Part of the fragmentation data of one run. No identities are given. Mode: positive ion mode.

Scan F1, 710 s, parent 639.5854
107.8904;11, 130.1592;11, 133.0833;12, 136.1094;23, 158.9593;11, 177.0944;15, 226.9429;11, 265.9588;13, 265.9870;13, 283.2598;11, 286.2806;17, 289.1800;11, 319.2483;13, 333.9540;13, 337.2636;11, 347.1645;12, 371.1696;13, 391.2088;11, 430.9060;17, 431.9113;11, 432.9091;13, 439.1286;11, 478.5819;12, 568.8118;13, 569.3195;28, 570.3167;13, 593.5983;13, 637.5353;100

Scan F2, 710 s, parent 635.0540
90.9722;10, 92.9489;12, 158.9628;72, 173.0743;14, 179.0751;10, 219.2061;10, 226.9497;100, 261.1257;14, 270.9848;9, 298.1574;11, 362.9268;65, 375.1901;11, 430.9163;44, 432.9257;13, 459.2591;9, 495.8675;11, 498.9008;12, 499.0805;10, 569.3148;27, 569.3293;27, 631.5304;11, 632.1196;21, 632.1658;11, 632.5253;35, 633.1012;15, 633.1207;13, 633.4456;20, 633.4975;16

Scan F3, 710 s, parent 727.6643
108.0806;41, 158.9617;41, 171.0594;42, 175.0378;47, 179.0672;39, 218.9175;48, 221.0807;46, 226.9514;97, 263.0681;41, 271.1289;39, 287.1602;50, 317.2251;47, 320.9605;42, 349.0020;42, 386.1878;41, 392.8753;46, 422.8914;42, 439.3913;40, 498.9338;50, 537.8960;43, 593.2898;45, 641.3516;42, 657.3544;54, 685.4447;100, 706.4863;40, 724.3782;49, 724.4762;61, 725.5886;51

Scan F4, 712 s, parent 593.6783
100.1058;25, 135.1149;24, 142.9714;31, 173.0683;25, 185.8795;26, 200.9519;25, 204.0607;29, 226.9542;43, 243.1352;39, 254.2800;25, 265.9644;35, 277.2061;24, 317.1742;27, 317.2046;55, 320.8594;24, 346.7888;29, 488.8547;23, 492.5421;47, 497.9590;26, 506.5821;24, 525.2798;100, 562.8745;25, 570.5001;26, 590.4557;24, 591.3069;25, 591.3957;26, 591.4600;26, 591.8586;27

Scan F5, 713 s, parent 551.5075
132.9884;14, 171.0663;18, 200.9600;15, 226.9469;27, 256.2664;29, 284.2898;14, 286.3062;19, 309.9932;13, 348.1457;13, 361.1506;21, 376.3296;13, 380.1566;13, 464.5141;26, 465.2444;14, 481.2540;31, 485.2927;14, 486.2443;15, 491.2059;15, 503.2280;16, 508.5362;100, 509.5413;36, 510.5415;16, 523.2552;13, 548.5532;26, 549.2170;14, 549.3547;15, 549.4127;14, 549.4835;15

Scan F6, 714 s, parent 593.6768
105.1061;45, 129.9821;46, 217.1047;53, 226.9619;48, 270.3136;43, 277.2103;46, 320.8616;62, 382.9996;45, 388.8430;47, 391.0433;48, 398.8328;54, 421.2193;45, 506.5353;44, 509.2795;49, 525.2794;92, 526.3076;100, 526.9507;45, 529.3247;73, 529.3788;44, 538.5989;85, 547.5275;66, 549.4146;53, 551.5832;48, 574.4037;54, 590.3996;57, 591.3222;60, 591.5043;52, 591.5369;58

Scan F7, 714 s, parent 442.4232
105.0714;54, 123.0009;56, 210.1170;64, 243.1329;50, 261.1159;56, 270.9813;68, 274.0590;65, 283.1450;57, 309.9842;89, 319.1307;60, 337.1501;50, 372.1513;61, 373.1077;69, 429.0715;49, 439.2341;100, 439.2787;51, 439.4980;42, 440.5051;42

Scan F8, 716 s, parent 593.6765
111.0422;54, 170.0904;36, 173.0825;43, 174.0785;39, 226.2735;36, 236.2413;34, 252.8742;42, 265.9711;45, 286.3150;66, 317.2433;39, 355.1357;34, 357.0737;36, 368.3810;37, 389.8662;44, 456.8388;46, 467.5562;34, 509.2403;34, 510.2634;42, 519.7828;34, 523.4546;35, 525.2902;100, 537.3109;35, 547.3024;39, 548.2598;55, 551.6193;34, 575.5901;34, 578.4147;41, 591.5472;44

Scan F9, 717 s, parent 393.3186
151.0946;25, 158.9604;37, 172.1229;20, 191.0592;23, 226.9480;100, 257.0617;24, 284.2983;34, 323.2032;29, 327.2075;24, 348.2480;21, 375.1055;21, 389.2399;26, 390.1669;27, 391.1793;14

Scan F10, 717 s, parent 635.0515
135.0022;13, 158.9621;30, 159.1201;10, 179.1365;13, 226.9492;81, 227.0252;12, 237.2099;13, 283.2191;13, 294.9367;18, 311.2962;11, 362.9262;100, 363.9248;12, 364.0780;14, 364.9821;14, 430.9135;51, 431.9180;15, 432.9301;11, 469.9595;13, 498.8937;25, 566.8878;24, 569.3174;11, 570.2651;12, 598.8961;10, 632.1138;11, 632.3342;13, 632.4615;13, 633.1008;20, 633.4021;11

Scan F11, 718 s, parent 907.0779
158.9631;15, 226.9514;100, 265.9576;23, 325.0589;10, 362.9283;39, 430.9141;42, 469.9147;13, 469.9381;11, 494.5666;55, 495.5709;17, 498.9013;44, 566.8886;56, 567.8906;9, 605.9040;13, 634.8738;69, 635.8848;17, 673.8828;9, 702.8649;69, 703.8733;12, 770.8513;93, 771.8615;13, 838.8428;42, 838.9210;11, 839.8431;9, 903.5677;58, 903.7058;12, 904.5623;36, 905.5558;15

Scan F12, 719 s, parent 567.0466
90.9742;14, 129.9847;9, 141.0138;11, 158.9636;43, 226.9488;100, 228.9572;10, 242.1448;10, 254.2719;9, 265.1736;9, 283.3165;18, 292.9689;10, 294.9410;26, 294.9816;10, 362.9258;66, 362.9831;13, 363.9236;19, 364.9363;14, 425.7037;9, 430.9171;45, 431.0118;9, 464.5231;9, 480.5304;13, 510.5388;11, 511.2539;9, 526.9338;10, 564.6146;17, 565.3631;20, 565.4596;9

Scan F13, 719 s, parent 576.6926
102.0628;33, 216.9206;28, 242.9164;28, 243.9532;33, 254.2779;34, 256.2587;31, 265.9596;30, 266.0037;33, 270.3208;29, 284.3009;28, 294.9235;31, 306.8960;28, 355.0239;28, 372.1676;28, 376.0082;31, 396.3779;28, 407.1919;30, 440.9825;30, 441.2918;28, 490.1429;32, 498.5748;31, 506.9889;29, 532.3875;35, 559.3664;37, 573.4775;28, 573.8730;31, 574.3589;100, 574.5695;31

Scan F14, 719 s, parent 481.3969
172.1675;19, 181.0726;20, 184.8998;16, 210.2127;19, 218.1237;16, 226.9479;20, 230.9516;22, 254.2927;35, 256.2668;34, 258.2725;29, 266.2731;20, 271.3162;17, 302.1289;16, 343.2207;26, 395.1232;19, 396.1284;16, 397.1505;20, 407.2821;19, 413.2690;19, 441.2972;100, 441.3754;20, 442.3014;47, 462.5071;17, 464.5109;16, 465.5256;17, 478.9180;19, 479.1662;17, 479.3029;22

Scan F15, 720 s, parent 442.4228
49.9571;55, 168.0054;86, 217.0964;70, 226.9565;67, 229.0746;58, 236.9957;73, 264.9274;53, 275.1085;53, 305.0027;70, 305.9939;71, 323.9122;65, 330.1874;65, 337.1473;71, 355.1364;82, 357.2017;65, 371.8107;58, 372.1830;71, 376.2513;58, 397.3530;59, 400.2536;59, 400.6876;67, 439.2671;100, 439.3462;61, 439.4929;62, 440.3936;68

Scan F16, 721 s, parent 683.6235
159.9652;26, 200.0915;24, 216.9183;39, 226.9497;100, 227.9595;30, 265.9700;34, 283.2805;25, 295.1397;24, 362.9319;61, 370.3439;31, 389.8463;26, 419.9526;25, 443.3184;25, 448.2587;25, 522.5872;31, 537.8986;25, 545.2701;25, 573.9844;25, 598.3095;27, 613.3332;31, 615.3293;25, 617.5000;28, 643.5687;27, 676.4388;31, 680.9796;39, 681.3939;35, 681.4500;35, 681.5724;42

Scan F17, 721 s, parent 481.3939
122.0897;27, 152.0825;27, 209.9769;23, 218.1123;22, 226.2504;27, 227.1491;35, 228.2733;31, 245.1207;23, 256.2691;27, 257.1457;24, 258.2741;32, 277.9544;25, 282.3102;23, 286.3025;22, 296.3167;30, 344.1476;24, 349.1747;22, 358.6897;29, 398.3027;24, 413.2559;27, 417.2130;22, 437.9973;22, 441.2973;100, 454.1376;22, 464.5263;26, 465.4434;29, 479.2435;32, 479.7733;27

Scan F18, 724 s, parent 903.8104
99.0468;10, 158.9616;16, 166.1598;11, 207.0356;10, 226.9514;100, 264.9453;12, 294.9440;24, 299.0641;10, 320.8598;10, 323.9250;10, 362.9250;32, 430.9175;21, 498.8887;14, 498.9155;11, 558.4340;10, 592.2822;10, 634.8765;36, 663.2942;11, 666.8295;10, 678.8547;11, 702.8558;26, 703.8713;11, 726.5867;10, 737.4717;10, 738.6285;11, 770.8608;12, 837.5546;10, 900.5904;14

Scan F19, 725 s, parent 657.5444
132.9860;100, 158.9687;60, 165.0143;73, 198.2086;76, 209.2292;61, 217.1131;72, 226.9485;70, 252.8712;73, 260.9196;60, 265.9617;63, 282.3186;69, 315.1884;75, 337.1358;67, 346.9496;75, 382.9534;66, 386.1764;60, 456.8198;100, 458.2967;63, 492.5467;58, 509.1912;64, 524.8284;66, 579.5548;67, 591.4028;61, 599.5062;63, 627.3771;66, 654.4001;61, 655.6146;64, 655.6980;61

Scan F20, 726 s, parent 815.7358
107.9923;28, 134.0935;21, 137.1008;21, 172.1211;20, 190.0575;20, 226.9501;100, 243.9354;25, 247.1280;20, 290.9572;24, 294.9350;22, 344.0703;23, 350.2315;20, 364.2278;27, 371.1754;22, 430.9155;43, 441.3477;20, 470.3931;20, 472.8950;26, 472.9278;24, 498.9009;33, 608.8683;21, 610.9272;22, 650.9697;22, 676.3977;21, 679.6227;24, 747.4178;21, 811.6639;23, 813.4554;31

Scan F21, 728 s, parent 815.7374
130.0029;43, 135.0047;51, 147.1201;41, 163.1538;36, 174.9592;43, 195.1014;38, 226.9487;100, 227.9498;38, 243.9346;63, 270.9933;56, 294.9407;38, 297.3683;39, 315.1908;36, 337.2790;38, 355.0953;40, 360.8663;37, 388.8515;38, 410.9525;36, 424.3215;38, 436.9557;37, 456.3184;37, 561.3777;39, 566.8785;47, 643.6325;52, 694.7645;37, 745.4329;37, 750.8681;37, 811.0243;37

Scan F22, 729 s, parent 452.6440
209.0287;52, 226.2556;51, 228.2683;46, 242.2748;44, 254.2909;63, 256.2957;58, 260.7951;60, 267.1374;47, 268.1497;49, 273.1019;62, 298.3366;43, 324.1091;49, 324.3492;51, 340.3662;49, 383.0706;48, 391.2173;43, 393.1994;43, 393.2331;64, 413.2726;100, 426.3690;57, 449.3490;56, 449.4460;49, 450.3154;60

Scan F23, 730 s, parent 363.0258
90.9776;13, 106.9693;9, 123.1298;7, 129.9898;6, 149.0165;8, 156.9898;7, 158.9639;64, 159.9705;6, 160.1366;7, 197.9781;6, 207.1383;8, 226.9513;100, 227.9429;5, 228.9575;6, 243.1377;6, 249.1938;8, 294.9352;7, 305.1534;9, 360.1283;8, 360.1727;6, 361.1053;21, 361.1351;6, 361.2270;17

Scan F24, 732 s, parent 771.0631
108.0770;8, 158.9659;21, 216.9182;9, 226.9511;100, 227.9547;7, 257.1264;6, 294.9379;10, 362.9285;23, 390.9822;6, 393.4727;6, 427.8833;6, 430.9228;29, 463.2521;6, 486.3299;6, 498.9021;29, 499.9052;8, 566.4960;7, 566.8864;13, 567.8987;9, 567.9461;6, 571.4794;6, 601.2718;7, 606.9223;7, 634.8824;9, 699.4045;7, 704.6196;7, 759.3607;7, 769.4386;8

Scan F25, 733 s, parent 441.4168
122.0984;29, 226.9489;43, 227.1188;38, 231.0790;37, 259.0794;27, 271.7364;27, 275.1053;31, 295.1736;34, 300.0959;29, 304.9740;31, 311.3287;37, 315.1459;47, 317.1093;40, 337.1443;31, 362.9221;28, 371.1681;29, 371.2093;29, 376.2569;33, 396.4341;34, 399.2343;37, 406.2256;37, 438.2396;66, 438.4680;100, 438.5017;36, 439.1598;22, 439.2385;88, 439.3637;28, 439.4898;52

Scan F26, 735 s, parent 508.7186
158.9633;50, 173.0783;46, 200.1034;45, 200.9427;40, 226.9520;81, 228.2307;47, 238.2671;39, 254.2841;50, 256.2477;42, 256.2818;40, 256.3020;45, 270.3135;39, 271.3245;41, 283.3150;53, 285.2900;53, 304.9925;57, 314.0816;42, 372.8651;43, 374.7424;61, 407.3048;40, 423.1528;43, 441.3045;87, 459.2160;40, 469.3435;44, 471.3358;41, 485.4178;40, 506.2444;48, 506.5386;100

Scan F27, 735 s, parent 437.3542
165.0154;92, 184.8850;76, 214.2547;82, 232.9813;73, 252.8700;82, 255.0165;80, 298.9919;84, 305.1507;92, 320.8640;71, 321.8799;71, 369.1936;92, 371.1581;73, 372.1355;90, 389.8202;78, 420.4027;98, 426.9513;71, 435.1926;82, 435.2295;84, 435.2714;73, 435.3171;100

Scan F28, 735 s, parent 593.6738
121.0985;23, 129.9878;20, 133.0890;23, 173.0731;23, 177.1091;23, 226.9474;38, 252.9554;22, 256.2636;20, 271.1541;23, 294.9391;42, 347.1526;20, 362.9316;20, 388.8662;22, 420.8965;24, 458.9489;22, 507.5883;20, 509.3470;26, 523.7996;20, 525.2918;100, 539.5769;21, 544.4361;27, 586.8665;26, 590.3875;22, 590.6171;21, 590.6443;36, 591.3608;26, 591.4137;36, 591.5542;28

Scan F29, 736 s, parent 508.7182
143.9959;43, 165.0158;41, 173.0473;36, 188.1024;38, 226.9527;36, 229.1309;32, 240.2610;35, 244.1139;31, 258.2812;43, 274.1510;37, 282.3196;46, 284.3424;36, 289.1865;38, 305.0062;42, 355.2333;32, 363.7970;33, 438.2541;50, 441.2945;100, 450.5011;51, 453.7858;37, 464.5252;53, 471.9245;41, 476.3219;37, 492.5476;32, 505.3406;35, 505.5005;58, 505.5608;56, 507.2017;41

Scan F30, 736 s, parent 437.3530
184.8853;87, 226.9556;81, 232.1314;96, 270.2185;96, 270.3134;79, 271.1318;81, 284.2911;69, 301.0017;81, 304.9673;88, 305.0020;71, 315.1482;88, 320.8697;75, 337.1796;88, 351.1090;90, 367.0681;67, 373.1619;87, 434.2830;85, 435.2328;50, 437.3475;100

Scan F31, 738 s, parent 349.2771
122.0946;38, 215.0594;43, 218.1722;100, 224.9453;38, 259.0903;43, 263.1575;57, 304.2582;39, 308.9441;36, 309.1154;38, 310.2184;56, 347.1549;69, 347.2685;36

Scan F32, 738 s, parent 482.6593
121.0679;58, 121.0985;70, 165.0921;56, 209.0331;43, 226.9469;51, 227.1320;45, 228.2248;57, 254.2826;63, 258.2710;49, 267.2108;58, 276.1075;48, 287.1425;46, 306.1689;53, 314.9462;60, 316.9302;45, 326.3253;41, 331.1304;63, 345.1315;41, 347.8834;52, 412.1984;42, 414.2450;48, 436.2310;55, 441.3017;99, 471.3359;59, 479.1956;49, 480.2851;42, 480.5277;100, 480.8041;52

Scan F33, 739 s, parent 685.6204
129.9858;6, 135.0036;8, 158.9612;6, 159.9712;7, 190.0970;7, 226.9518;30, 253.0098;6, 380.2792;6, 416.9757;7, 424.1449;6, 429.0962;6, 431.0754;6, 441.2874;6, 522.2760;6, 552.3209;6, 567.8834;6, 599.5255;6, 605.5867;6, 615.3449;6, 625.3652;6, 627.1229;6, 645.6032;6, 665.4456;14, 682.4574;6, 682.5799;10, 683.4384;100, 683.5230;7, 685.6271;10

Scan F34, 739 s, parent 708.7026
106.9512;4, 133.0640;4, 147.9915;4, 226.9495;7, 235.1348;4, 265.9641;5, 266.9675;4, 363.1668;6, 372.1671;4, 383.1420;4, 426.3646;4, 439.2000;28, 440.2083;8, 495.2638;100, 496.2725;39, 497.2639;5, 551.3291;37, 552.3333;25, 553.3292;11, 607.3896;16, 608.3966;7, 663.4529;66, 664.4505;24, 665.4807;7, 666.4583;4, 705.4235;5, 705.5569;5, 707.1551;4

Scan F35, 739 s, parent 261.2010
128.0445;24, 133.8824;26, 172.1064;31, 172.1246;29, 173.1102;28, 175.1160;30, 188.1297;31, 190.0833;26, 222.9745;28, 259.1208;100

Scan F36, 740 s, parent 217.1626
215.0928;100, 215.1180;63

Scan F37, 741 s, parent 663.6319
226.9515;51, 227.0254;9, 230.7883;9, 296.1588;9, 327.0806;9, 345.1484;9, 362.9254;9, 383.1386;30, 430.9117;17, 436.8947;9, 439.2012;42, 440.2042;15, 461.9305;9, 495.2658;100, 495.5913;10, 496.2695;43, 534.9224;9, 551.3317;31, 592.5253;9, 596.3946;10, 607.3931;30, 608.3934;23, 609.4108;11, 629.4296;11, 634.8674;9, 661.4634;11, 661.5414;14, 661.5689;13

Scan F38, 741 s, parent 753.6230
94.0655;11, 153.0548;8, 158.9593;12, 226.9522;25, 330.2460;8, 362.9239;9, 419.2532;19, 419.7603;9, 430.9191;12, 469.9058;8, 470.0352;9, 521.2197;9, 661.4601;8, 683.4540;12, 685.4391;100, 686.4367;47, 687.4439;18, 693.3437;12, 694.4535;8, 695.3547;14, 709.3839;90, 710.3889;85, 711.3857;95, 712.3845;45, 712.4802;8, 713.3921;22, 751.4822;9, 751.5850;12

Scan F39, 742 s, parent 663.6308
147.1197;8, 158.9630;14, 226.9529;22, 311.3045;8, 327.0785;12, 328.0753;11, 362.9305;11, 363.1742;19, 383.1423;35, 384.1479;9, 430.9119;10, 439.2058;100, 440.2019;17, 441.2144;10, 469.9277;8, 495.2666;100, 496.2724;31, 497.2662;14, 526.9593;8, 551.3298;29, 552.3306;18, 553.3401;16, 595.9141;8, 607.3917;32, 608.3916;12, 609.4004;12, 661.5341;9, 661.5729;7

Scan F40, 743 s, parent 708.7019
363.1659;2, 383.1384;6, 439.2054;31, 440.2035;7, 495.2677;100, 496.2689;41, 497.2742;9, 551.3307;57, 552.3341;25, 553.3326;9, 607.3909;21, 608.4018;7, 609.3973;2, 663.4547;98, 664.4586;40, 665.4553;12, 666.4646;2

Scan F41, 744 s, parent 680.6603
204.0671;4, 252.8839;5, 363.1683;5, 383.1436;6, 429.0876;4, 439.2017;37, 440.2059;10, 441.2089;5, 493.1398;4, 495.2654;66, 496.2702;26, 497.2675;9, 540.9208;5, 551.3271;22, 552.3296;11, 553.3340;5, 607.3875;12, 608.3975;4, 611.4978;4, 613.3449;5, 663.4539;100, 664.4597;47, 665.4589;17, 666.4600;5, 676.4332;4, 677.4314;12, 677.4865;6, 678.4921;5

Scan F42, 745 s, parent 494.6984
149.0927;16, 158.9646;58, 174.1697;16, 190.8772;13, 198.8818;22, 226.9511;100, 242.2870;27, 254.2823;18, 270.3097;65, 271.3162;26, 273.1016;13, 285.8369;15, 294.9370;15, 325.2240;17, 343.8108;15, 401.1460;14, 406.1268;15, 415.2920;15, 424.1574;14, 449.1978;15, 453.7976;22, 455.3107;13, 463.7831;14, 464.5283;15, 492.1324;16

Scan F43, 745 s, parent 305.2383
288.1390;91, 288.1627;68, 288.2100;100, 297.2959;72, 303.1057;89, 303.1636;92

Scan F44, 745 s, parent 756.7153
94.0643;29, 207.0880;6, 226.9467;6, 242.0298;7, 265.9595;8, 317.0554;7, 351.1656;6, 362.9151;12, 405.3212;7, 424.2603;10, 567.3013;7, 663.4417;8, 685.4364;45, 685.5500;6, 686.4340;42, 687.4409;14, 688.4673;9, 696.3503;9, 710.4459;7, 711.3857;44, 711.4804;7, 712.3809;100, 713.3777;38, 714.3773;15, 715.3740;6, 753.4257;9, 753.5963;9, 754.6110;11

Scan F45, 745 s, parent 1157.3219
158.9589;6, 226.9490;12, 281.9380;5, 362.9317;6, 430.9168;8, 431.9174;6, 439.1799;5, 449.0882;6, 455.2866;6, 489.4084;5, 493.5636;5, 494.5648;100, 495.5678;41, 496.1883;6, 496.5777;12, 496.8888;5, 498.8998;8, 499.2512;6, 499.9405;5, 524.8223;5, 566.8844;6, 583.8939;6, 687.4488;6, 764.8928;7, 777.1578;6, 930.1809;7, 1007.7836;6, 1086.7103;6

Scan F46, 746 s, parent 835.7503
129.9885;7, 158.0923;8, 158.9631;13, 172.1016;7, 173.0791;100, 173.1185;7, 175.1225;10, 177.1418;7, 200.9497;7, 226.9513;76, 227.9537;7, 242.9250;7, 265.9628;11, 294.9372;10, 350.8118;7, 362.9268;11, 420.3641;9, 430.9114;10, 498.9125;10, 566.8903;14, 575.5254;7, 634.8829;10, 686.4170;10, 702.8780;22, 770.8671;13, 771.4874;11, 833.4459;10, 833.6851;7

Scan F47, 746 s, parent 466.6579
127.1459;51, 158.9691;68, 199.0897;60, 202.9800;48, 226.9497;79, 243.0867;48, 243.9312;56, 255.1482;58, 265.9604;51, 266.9682;56, 294.1860;64, 332.8577;71, 334.2058;52, 347.1989;51, 362.9166;45, 363.9423;51, 383.1565;39, 397.2545;48, 401.0030;60, 401.9426;45, 422.2673;55, 463.2820;44, 463.7753;100, 464.2968;79, 464.3095;77, 464.7906;51

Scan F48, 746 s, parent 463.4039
158.9617;50, 226.9456;100, 242.2830;20, 248.1664;27, 276.1618;28, 287.1472;32, 294.1996;36, 294.9987;38, 330.9908;32, 353.0252;26, 392.1947;27, 393.2068;73, 394.1964;37, 419.3286;51, 430.2901;44, 445.9823;28, 453.2643;30, 460.3094;42, 461.1946;40, 461.2787;33

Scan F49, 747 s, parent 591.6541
133.0828;25, 158.9632;24, 177.1206;31, 186.9993;20, 189.0811;21, 200.9469;27, 204.9891;22, 218.9263;22, 253.0644;22, 265.9581;22, 284.3053;23, 285.2723;26, 289.1873;27, 289.2651;21, 317.2719;22, 362.9219;23, 385.1856;24, 388.8491;33, 389.1311;24, 455.3168;21, 459.0692;25, 520.6014;21, 525.2881;100, 526.2891;24, 538.6050;24, 550.5657;22, 573.3718;23, 589.4040;55

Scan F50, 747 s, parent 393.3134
122.0926;36, 149.0194;45, 158.9608;99, 188.2196;35, 189.1078;48, 226.9505;100, 227.9576;34, 255.9424;40, 327.0918;49, 328.1902;43, 391.1844;33

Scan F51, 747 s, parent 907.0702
158.9640;14, 226.9508;100, 241.1732;11, 242.1778;11, 245.1008;15, 265.9592;23, 269.9633;10, 283.2753;12, 337.1245;10, 362.9278;58, 430.9086;26, 450.8555;11, 494.5527;14, 498.8993;14, 524.8256;11, 566.8864;21, 634.8655;21, 671.1021;10, 685.4368;17, 702.8615;23, 703.8643;16, 770.8643;15, 771.8408;12, 838.8645;15, 869.5286;11, 903.5594;34, 903.7355;13, 904.5742;13

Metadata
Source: Cyanobacteria
Acquired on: maXis
Preparation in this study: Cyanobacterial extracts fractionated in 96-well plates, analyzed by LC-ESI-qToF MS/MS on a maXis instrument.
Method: LC-ESI-qToF MS/MS, maXis
Project: Cyanobacteria
